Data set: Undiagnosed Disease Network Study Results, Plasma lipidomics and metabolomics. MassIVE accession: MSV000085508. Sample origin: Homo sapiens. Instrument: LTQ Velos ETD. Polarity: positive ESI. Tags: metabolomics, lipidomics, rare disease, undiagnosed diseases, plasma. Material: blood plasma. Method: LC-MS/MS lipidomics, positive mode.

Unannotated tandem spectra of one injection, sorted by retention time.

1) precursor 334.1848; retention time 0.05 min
101.0399:30 113.0806:22 115.1248:22 167.1967:18 169.1449:22 171.0952:35 298.1552:15 299.2391:21 316.2384:44 317.2169:100

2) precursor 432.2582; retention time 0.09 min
320.9954:10 322.7382:10 373.2018:18 375.4448:10 382.3294:10 387.3385:11 397.2594:12 398.3203:10 415.3134:65 416.2518:100

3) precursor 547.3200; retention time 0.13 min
417.3133:36 427.2612:13 449.1721:12 459.1748:13 487.3074:14 512.4088:24 528.5613:15 529.3088:51 530.2194:57 547.3209:100

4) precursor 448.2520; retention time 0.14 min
97.0333:9 99.0159:12 115.0170:15 123.0009:10 157.0800:10 169.0800:22 318.1881:25 371.2250:9 413.2014:26 431.0851:100

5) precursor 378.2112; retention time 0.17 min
97.1033:39 99.1189:53 113.0001:42 115.1371:54 123.1494:32 157.0816:59 248.2096:39 343.1797:31 360.2666:74 361.1566:100

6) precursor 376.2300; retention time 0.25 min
97.0731:11 99.0214:29 113.0587:9 157.0489:48 169.0277:6 299.0058:6 316.2156:6 341.1304:33 358.2959:17 359.1567:100

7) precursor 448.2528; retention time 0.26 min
97.0672:15 99.0795:18 113.0119:16 115.1119:19 123.1011:15 157.1113:14 169.0829:27 318.2537:39 413.3000:34 431.2523:100

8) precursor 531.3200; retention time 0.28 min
310.9441:15 341.1776:16 401.2259:41 433.2646:16 443.2625:19 471.2138:28 473.4031:26 496.4478:33 513.2671:100 514.4037:82

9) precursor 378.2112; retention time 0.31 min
97.0777:47 99.0321:50 111.0851:32 113.0675:33 115.0889:50 123.0306:31 157.0549:49 248.2143:31 360.1766:91 361.2330:100

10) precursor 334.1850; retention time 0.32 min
97.0957:42 101.1200:27 113.1196:17 115.0099:19 149.1459:15 169.1329:24 171.0918:28 274.2444:16 316.1832:58 317.1823:100

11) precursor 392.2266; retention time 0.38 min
97.1104:13 99.0203:24 113.0592:33 115.0338:11 123.0935:12 157.1308:27 332.3291:14 357.1277:44 374.2685:57 375.1497:100

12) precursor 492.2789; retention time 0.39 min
113.0398:17 115.0535:15 123.0638:23 157.0415:17 362.2117:37 415.0688:14 432.2513:28 457.2354:45 474.2747:75 475.2074:100
